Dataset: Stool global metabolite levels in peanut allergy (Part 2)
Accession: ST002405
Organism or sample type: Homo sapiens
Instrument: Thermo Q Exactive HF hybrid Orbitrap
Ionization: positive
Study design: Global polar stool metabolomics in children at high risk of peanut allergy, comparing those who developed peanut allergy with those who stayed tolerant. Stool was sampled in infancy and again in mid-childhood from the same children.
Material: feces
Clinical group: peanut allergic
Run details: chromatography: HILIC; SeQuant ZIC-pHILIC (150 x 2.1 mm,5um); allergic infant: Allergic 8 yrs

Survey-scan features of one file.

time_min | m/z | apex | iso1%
8.43 | 129.1028 | 2.6e5 | -
8.43 | 311.1230 | 2.6e5 | -
8.43 | 273.1092 | 2.5e5 | -
8.43 | 311.1197 | 2.1e5 | -
8.43 | 427.1878 | 1.7e5 | -
8.43 | 231.1165 | 1.4e5 | -
8.43 | 207.1026 | 1.3e5 | -
8.43 | 178.1077 | 1.2e5 | -
8.43 | 84.0814 | 1.1e5 | -
8.43 | 273.1435 | 1.0e5 | -
8.43 | 359.2393 | 9.9e4 | -
8.43 | 192.0320 | 9.9e4 | -
8.46 | 226.0929 | 3.6e5 | -
8.46 | 227.1148 | 3.4e5 | -
8.46 | 287.1587 | 2.9e5 | -
8.46 | 236.1141 | 2.4e5 | -
8.46 | 273.1066 | 2.3e5 | -
8.46 | 138.0256 | 1.9e5 | -
8.46 | 231.0487 | 1.6e5 | -
8.46 | 246.1343 | 1.3e5 | -
8.46 | 352.1254 | 1.2e5 | -
8.46 | 188.0919 | 1.2e5 | -
8.46 | 192.0333 | 1.2e5 | -
8.46 | 152.0708 | 1.2e5 | -
8.46 | 254.1126 | 1.1e5 | -
8.46 | 259.1275 | 1.1e5 | -
8.46 | 196.0726 | 1.0e5 | -
8.48 | 343.1880 | 3.0e5 | -
8.48 | 227.1126 | 3.0e5 | -
8.48 | 287.1615 | 2.7e5 | -
8.48 | 408.1954 | 2.6e5 | -
8.48 | 145.0612 | 2.1e5 | -
8.48 | 243.1240 | 1.9e5 | -
8.48 | 192.1067 | 1.8e5 | -
8.48 | 207.0806 | 1.3e5 | -
8.48 | 120.0660 | 1.1e5 | -
8.48 | 160.0373 | 1.0e5 | -
8.52 | 412.1907 | 2.4e5 | -
8.52 | 98.0607 | 2.1e5 | -
8.52 | 139.1195 | 2.0e5 | -
8.52 | 195.0517 | 2.0e5 | -
8.52 | 196.0441 | 1.2e5 | -
8.52 | 325.1599 | 1.1e5 | -
8.55 | 204.0337 | 4.9e5 | -
8.55 | 239.1014 | 4.6e5 | -
8.55 | 239.1227 | 4.0e5 | -
8.55 | 260.1504 | 3.7e5 | 9
8.55 | 236.1115 | 3.2e5 | -
8.55 | 260.1478 | 3.0e5 | 12
8.55 | 408.1999 | 2.6e5 | -
8.55 | 438.2058 | 1.9e5 | -
8.55 | 129.1029 | 1.7e5 | -
8.55 | 355.1843 | 1.7e5 | -
8.55 | 198.0223 | 1.6e5 | -
8.55 | 243.1220 | 1.4e5 | -
8.55 | 277.0904 | 1.4e5 | -
8.55 | 224.1287 | 1.3e5 | -
8.55 | 244.0096 | 1.3e5 | -
8.55 | 253.0933 | 1.3e5 | -
8.55 | 260.0545 | 1.3e5 | -
8.55 | 198.1960 | 1.2e5 | -
8.55 | 216.0305 | 9.9e4 | -
8.58 | 275.1247 | 6.5e5 | 16
8.58 | 168.0870 | 4.2e5 | -
8.58 | 218.1214 | 3.9e5 | -
8.58 | 84.0450 | 3.0e5 | -
8.58 | 343.1843 | 2.9e5 | 24
8.58 | 174.1131 | 2.5e5 | -
8.58 | 297.1041 | 2.3e5 | -
8.58 | 207.0794 | 2.0e5 | -
8.58 | 438.2108 | 2.0e5 | -
8.58 | 112.0512 | 2.0e5 | -
8.58 | 296.1352 | 1.4e5 | -
8.58 | 234.1340 | 1.3e5 | -
8.58 | 213.1237 | 1.3e5 | -
8.58 | 228.0860 | 1.2e5 | -
8.58 | 275.1587 | 1.2e5 | -
8.58 | 228.0972 | 1.1e5 | -
8.58 | 225.1111 | 1.1e5 | -
8.58 | 227.1027 | 1.0e5 | -
8.60 | 275.1224 | 6.7e5 | 16
8.60 | 119.0166 | 6.1e5 | -
8.60 | 239.1382 | 5.7e5 | -
8.60 | 466.1701 | 3.4e5 | -
8.60 | 229.1191 | 2.6e5 | -
8.60 | 98.0607 | 2.4e5 | -
8.60 | 139.0183 | 2.4e5 | -
8.60 | 151.6132 | 2.4e5 | -
8.60 | 460.1881 | 2.1e5 | -
8.60 | 194.1023 | 2.0e5 | -
8.60 | 285.1072 | 1.6e5 | -
8.60 | 355.1878 | 1.5e5 | -
8.60 | 196.0446 | 1.5e5 | -
8.60 | 357.1752 | 1.5e5 | -
8.60 | 252.0940 | 1.5e5 | -
8.60 | 226.1084 | 1.4e5 | -
8.60 | 294.1797 | 1.4e5 | -
8.60 | 285.1046 | 1.4e5 | -
8.60 | 208.1181 | 1.3e5 | -
8.60 | 127.0395 | 1.2e5 | -
8.60 | 221.3124 | 1.1e5 | -
8.60 | 222.8867 | 1.1e5 | -
8.63 | 222.0369 | 4.9e5 | -
8.63 | 136.0431 | 4.7e5 | -
8.63 | 171.1133 | 4.3e5 | -
8.63 | 239.1247 | 4.0e5 | -
8.63 | 255.0985 | 3.6e5 | 16
8.63 | 156.0771 | 3.4e5 | -
8.63 | 222.1588 | 3.1e5 | -
8.63 | 239.0991 | 2.8e5 | -
8.63 | 204.1418 | 2.5e5 | -
8.63 | 631.1278 | 2.1e5 | -
8.63 | 331.2354 | 1.9e5 | -
8.63 | 163.1332 | 1.8e5 | -
8.63 | 261.1801 | 1.7e5 | -
8.63 | 213.0854 | 1.7e5 | -
8.63 | 173.0558 | 1.6e5 | -
8.63 | 183.0658 | 1.6e5 | -
8.63 | 186.1129 | 1.3e5 | -
8.63 | 222.1322 | 1.3e5 | -
8.63 | 105.0428 | 1.2e5 | -
8.63 | 237.0867 | 1.2e5 | -
8.63 | 355.1498 | 1.2e5 | -
8.65 | 190.0826 | 6.4e5 | -
8.65 | 239.1398 | 6.1e5 | -
8.65 | 247.0759 | 3.8e5 | -
8.65 | 255.0963 | 3.6e5 | 16
8.65 | 178.1077 | 3.6e5 | -
8.65 | 200.1032 | 2.9e5 | -
8.65 | 204.0359 | 2.5e5 | -
8.65 | 331.2321 | 1.9e5 | -
8.65 | 175.0231 | 1.8e5 | -
8.65 | 291.1198 | 1.5e5 | -
8.65 | 272.1225 | 1.5e5 | -
8.65 | 224.1273 | 1.4e5 | -
8.65 | 248.0925 | 1.3e5 | -
8.65 | 266.1247 | 1.1e5 | -
8.65 | 148.0609 | 1.1e5 | -
8.65 | 124.0398 | 1.0e5 | -
8.68 | 216.0983 | 3.3e5 | -
8.68 | 159.0767 | 2.3e5 | -
8.68 | 252.0967 | 1.7e5 | -
8.68 | 146.9808 | 1.6e5 | -
8.68 | 226.1063 | 1.6e5 | -
8.68 | 242.1223 | 1.2e5 | -
8.68 | 231.1696 | 1.1e5 | -
8.68 | 131.0455 | 1.1e5 | -
8.68 | 227.1394 | 1.0e5 | -
8.68 | 109.0288 | 1.0e5 | -
8.70 | 247.0737 | 4.2e5 | -
8.70 | 234.0781 | 3.2e5 | -
8.70 | 257.1313 | 2.7e5 | -
8.70 | 195.0521 | 1.9e5 | -
8.70 | 631.1212 | 1.9e5 | -
8.70 | 90.0555 | 1.9e5 | -
8.70 | 242.1245 | 1.7e5 | -
8.70 | 238.0730 | 1.7e5 | -
8.70 | 272.1254 | 1.5e5 | -
8.70 | 310.1523 | 1.2e5 | -
8.70 | 291.1168 | 1.2e5 | -
8.70 | 208.1184 | 1.2e5 | -
8.70 | 215.1019 | 1.2e5 | -
8.70 | 185.0927 | 1.1e5 | -
8.70 | 171.0769 | 1.1e5 | -
8.70 | 261.1821 | 1.0e5 | -
8.70 | 350.1688 | 1.0e5 | -
8.70 | 310.1490 | 9.9e4 | -
8.72 | 188.1115 | 3.0e5 | -
8.72 | 81.0454 | 2.1e5 | -
8.72 | 152.0566 | 1.5e5 | -
8.72 | 224.1118 | 1.2e5 | -
8.74 | 178.1080 | 2.9e5 | -
8.74 | 238.0755 | 1.9e5 | -
8.74 | 210.0758 | 1.6e5 | -
8.74 | 206.0919 | 1.5e5 | -
8.74 | 283.1277 | 1.4e5 | -
8.74 | 122.0718 | 1.3e5 | -
8.76 | 230.1141 | 5.9e5 | -
8.76 | 173.0561 | 3.6e5 | -
8.76 | 175.0718 | 3.6e5 | -
8.76 | 257.1229 | 3.3e5 | -
8.76 | 257.1253 | 3.1e5 | -
8.76 | 203.1399 | 2.5e5 | -
8.76 | 234.0961 | 2.0e5 | -
8.76 | 237.1537 | 1.9e5 | -
8.76 | 198.1970 | 1.9e5 | -
8.76 | 118.0502 | 1.6e5 | -
8.76 | 184.1087 | 1.6e5 | -
8.76 | 213.0946 | 1.6e5 | -
8.76 | 135.0850 | 1.3e5 | -
8.76 | 194.0845 | 1.2e5 | -
8.76 | 361.2420 | 1.1e5 | -
8.78 | 236.1830 | 5.4e5 | -
8.78 | 174.0766 | 4.7e5 | -
8.78 | 159.0770 | 2.9e5 | -
8.78 | 234.0984 | 2.3e5 | -
8.78 | 189.1236 | 2.1e5 | -
8.78 | 298.0967 | 1.8e5 | -
8.78 | 164.0671 | 1.8e5 | -
8.78 | 297.1073 | 1.8e5 | -
8.78 | 198.0762 | 1.7e5 | -
8.78 | 175.0235 | 1.5e5 | -
8.78 | 90.0922 | 1.4e5 | -
8.78 | 283.1301 | 1.1e5 | -
8.78 | 302.1218 | 1.1e5 | -
8.78 | 241.1083 | 1.0e5 | -
8.81 | 135.1019 | 4.6e5 | -
8.81 | 100.0400 | 2.8e5 | -
8.81 | 298.0937 | 1.9e5 | -
8.81 | 145.0068 | 1.7e5 | -
8.81 | 158.0816 | 1.3e5 | -
8.81 | 74.0608 | 1.2e5 | -
8.81 | 345.2265 | 9.8e4 | -
8.83 | 114.0918 | 6.0e5 | -
8.83 | 192.0870 | 5.7e5 | -
8.83 | 213.0988 | 3.5e5 | -
8.83 | 216.0870 | 3.4e5 | -
8.83 | 214.0912 | 2.1e5 | -
8.83 | 195.1136 | 1.7e5 | -
8.83 | 98.0608 | 1.5e5 | -
8.83 | 266.1219 | 1.4e5 | -
8.83 | 215.1035 | 1.4e5 | -
8.83 | 219.1067 | 1.4e5 | -
8.83 | 308.1354 | 1.3e5 | -
8.83 | 200.1034 | 1.3e5 | -
8.83 | 105.0746 | 1.2e5 | -
8.83 | 184.1088 | 1.2e5 | -
8.83 | 187.0581 | 1.1e5 | -
8.83 | 247.0799 | 1.0e5 | -
8.85 | 188.0921 | 6.6e5 | -
8.85 | 144.9826 | 5.5e5 | -
8.85 | 269.0780 | 2.9e5 | -
8.85 | 139.0183 | 2.5e5 | -
8.85 | 146.9809 | 1.9e5 | -
8.85 | 182.1027 | 1.5e5 | -
8.85 | 217.0688 | 1.3e5 | -
8.85 | 243.0961 | 1.3e5 | -
8.85 | 202.1076 | 1.2e5 | -
8.85 | 342.1374 | 1.2e5 | -
8.85 | 199.0697 | 1.1e5 | -
8.85 | 204.1412 | 1.0e5 | -
8.85 | 209.0906 | 1.0e5 | -
8.85 | 157.0976 | 1.0e5 | -
8.85 | 252.0876 | 9.8e4 | -
8.87 | 225.0853 | 4.1e5 | -
8.87 | 174.1131 | 3.3e5 | -
8.87 | 189.1234 | 3.3e5 | -
8.87 | 269.0754 | 3.2e5 | -
8.87 | 234.0759 | 2.2e5 | -
8.87 | 198.1959 | 2.0e5 | -
8.87 | 118.0508 | 1.9e5 | -
8.87 | 254.1007 | 1.9e5 | -
8.87 | 118.0632 | 1.8e5 | -
8.87 | 171.1497 | 1.5e5 | -
8.87 | 174.0393 | 1.5e5 | -
8.87 | 260.1253 | 1.2e5 | -
8.87 | 260.0516 | 1.1e5 | -
8.87 | 277.1378 | 9.9e4 | -
8.89 | 271.1275 | 6.4e5 | 20
8.89 | 86.0607 | 2.7e5 | -
8.89 | 222.1584 | 1.4e5 | -
8.89 | 90.0557 | 1.3e5 | -
8.89 | 308.1322 | 1.2e5 | -
8.89 | 288.1091 | 9.9e4 | -
8.92 | 216.0877 | 1.8e5 | -
8.92 | 170.0921 | 1.5e5 | -
8.94 | 254.1034 | 1.6e5 | -
8.94 | 198.0769 | 1.4e5 | -
8.94 | 145.0072 | 1.4e5 | -
8.94 | 139.0587 | 1.4e5 | -
8.94 | 214.0918 | 1.3e5 | -
8.94 | 281.1145 | 1.3e5 | -
8.94 | 242.1009 | 1.2e5 | -
8.96 | 245.0836 | 5.0e5 | -
8.96 | 239.1036 | 2.5e5 | -
8.96 | 190.0717 | 1.8e5 | -
8.96 | 202.1079 | 1.7e5 | -
8.96 | 180.0691 | 1.6e5 | -
8.96 | 385.1991 | 1.3e5 | -
8.96 | 288.1059 | 1.3e5 | -
8.96 | 260.1231 | 1.2e5 | -
8.96 | 204.1069 | 1.2e5 | -
8.96 | 323.1428 | 1.1e5 | -
8.98 | 189.1240 | 3.4e5 | -
8.98 | 123.0407 | 2.0e5 | -
8.98 | 190.0702 | 1.8e5 | -
8.98 | 281.1480 | 1.5e5 | -
8.98 | 246.1629 | 1.5e5 | -
8.98 | 281.1116 | 1.3e5 | -
8.98 | 273.1429 | 1.2e5 | -
8.98 | 384.1856 | 1.2e5 | -
8.98 | 446.1717 | 1.0e5 | -
9.01 | 131.0838 | 3.3e5 | -
9.01 | 243.1351 | 3.3e5 | -
9.01 | 170.0930 | 2.6e5 | -
9.01 | 227.1127 | 2.4e5 | -
9.01 | 176.0560 | 1.9e5 | -
9.01 | 77.0919 | 1.6e5 | -
9.01 | 330.1647 | 1.4e5 | -
9.01 | 249.1272 | 1.2e5 | -
9.01 | 379.1688 | 1.1e5 | -
9.01 | 260.1111 | 1.1e5 | -
9.01 | 287.1252 | 9.9e4 | -
9.03 | 278.1220 | 5.0e5 | 10
9.03 | 288.2040 | 4.4e5 | 12
9.03 | 243.1327 | 3.2e5 | -
9.03 | 113.0349 | 2.2e5 | -
9.03 | 227.1147 | 1.9e5 | -
9.03 | 385.1945 | 1.5e5 | -
9.03 | 172.1082 | 1.5e5 | -
9.03 | 246.1653 | 1.5e5 | -
9.03 | 305.0835 | 1.1e5 | -
9.03 | 362.1915 | 1.1e5 | -
9.06 | 86.0972 | 4.3e5 | -
9.06 | 159.1134 | 3.3e5 | -
9.06 | 171.1133 | 3.1e5 | -
9.06 | 72.0925 | 2.7e5 | -
9.06 | 352.1779 | 2.1e5 | -
9.06 | 206.0456 | 2.0e5 | -
9.06 | 208.0806 | 1.7e5 | -
9.06 | 323.1460 | 1.3e5 | -
9.06 | 128.0709 | 1.2e5 | -
9.06 | 274.1387 | 1.1e5 | -
9.08 | 118.1336 | 5.4e5 | -
9.08 | 118.1015 | 4.2e5 | -
9.08 | 278.1247 | 4.1e5 | 12
9.08 | 118.0719 | 3.7e5 | -
9.08 | 144.0661 | 3.6e5 | -
9.08 | 246.1072 | 2.2e5 | -
9.08 | 163.1331 | 1.8e5 | -
9.08 | 130.1398 | 1.4e5 | -
9.08 | 117.6874 | 1.1e5 | -
9.12 | 288.2014 | 4.8e5 | 11
9.12 | 340.1778 | 4.2e5 | 16
9.12 | 159.1130 | 3.9e5 | -
9.12 | 250.0728 | 3.9e5 | -
9.12 | 77.0919 | 3.4e5 | -
9.12 | 310.1772 | 2.8e5 | -
9.12 | 123.0968 | 2.3e5 | -
9.12 | 224.0540 | 1.9e5 | -
9.12 | 96.0451 | 1.6e5 | -
9.12 | 347.0934 | 1.6e5 | -
9.12 | 277.0879 | 1.5e5 | -
9.12 | 344.1320 | 1.4e5 | -
9.12 | 318.1673 | 1.3e5 | -
9.14 | 250.0754 | 3.5e5 | -
9.14 | 340.1812 | 3.2e5 | 21
9.14 | 341.1323 | 2.3e5 | -
9.14 | 146.0493 | 2.1e5 | -
9.14 | 208.0822 | 1.7e5 | -
9.14 | 304.1374 | 1.5e5 | -
9.14 | 361.2447 | 1.5e5 | -
9.14 | 230.0640 | 1.4e5 | -
9.17 | 118.0404 | 5.3e5 | -
9.17 | 335.1796 | 4.5e5 | -
9.17 | 117.7831 | 3.9e5 | -
9.17 | 100.0762 | 3.9e5 | -
9.17 | 117.7819 | 3.9e5 | -
9.17 | 118.3912 | 3.5e5 | -
9.17 | 118.3924 | 3.4e5 | -
9.17 | 310.1742 | 2.5e5 | -
9.17 | 367.1518 | 2.3e5 | -
9.17 | 119.0660 | 2.1e5 | -
9.17 | 188.1116 | 1.9e5 | -
9.17 | 272.1229 | 1.8e5 | -
9.17 | 295.1279 | 1.6e5 | -
9.17 | 224.1139 | 1.4e5 | -
9.17 | 121.7742 | 1.2e5 | -
9.19 | 316.1403 | 6.4e5 | 22
9.19 | 147.0769 | 5.5e5 | -
9.19 | 247.1275 | 5.4e5 | -
9.19 | 335.1827 | 4.4e5 | -
9.19 | 126.0555 | 3.7e5 | -
9.19 | 116.0930 | 3.7e5 | -
9.19 | 203.0534 | 3.5e5 | -
9.19 | 116.0480 | 3.0e5 | -
9.19 | 224.0564 | 2.6e5 | -
9.19 | 72.0926 | 2.4e5 | -
9.19 | 269.1113 | 2.0e5 | -
9.19 | 74.0971 | 2.0e5 | -
9.19 | 96.0814 | 1.8e5 | -
9.19 | 162.0550 | 1.5e5 | -
9.19 | 246.0367 | 1.5e5 | -
9.19 | 256.1167 | 1.4e5 | -
9.19 | 200.0919 | 1.4e5 | -
9.19 | 256.1193 | 1.3e5 | -
9.19 | 620.2756 | 1.3e5 | -
9.21 | 213.0991 | 4.3e5 | -
9.21 | 177.0876 | 4.2e5 | -
9.21 | 190.1066 | 2.9e5 | -
9.21 | 171.1132 | 2.4e5 | -
9.21 | 117.8060 | 2.3e5 | -
9.21 | 118.3683 | 2.0e5 | -
9.21 | 244.1305 | 2.0e5 | -
9.21 | 146.1131 | 1.9e5 | -
9.21 | 130.0503 | 1.8e5 | -
9.21 | 254.1034 | 1.5e5 | -
9.21 | 344.1354 | 1.5e5 | -
9.21 | 290.1216 | 1.4e5 | -
9.21 | 318.1640 | 1.3e5 | -
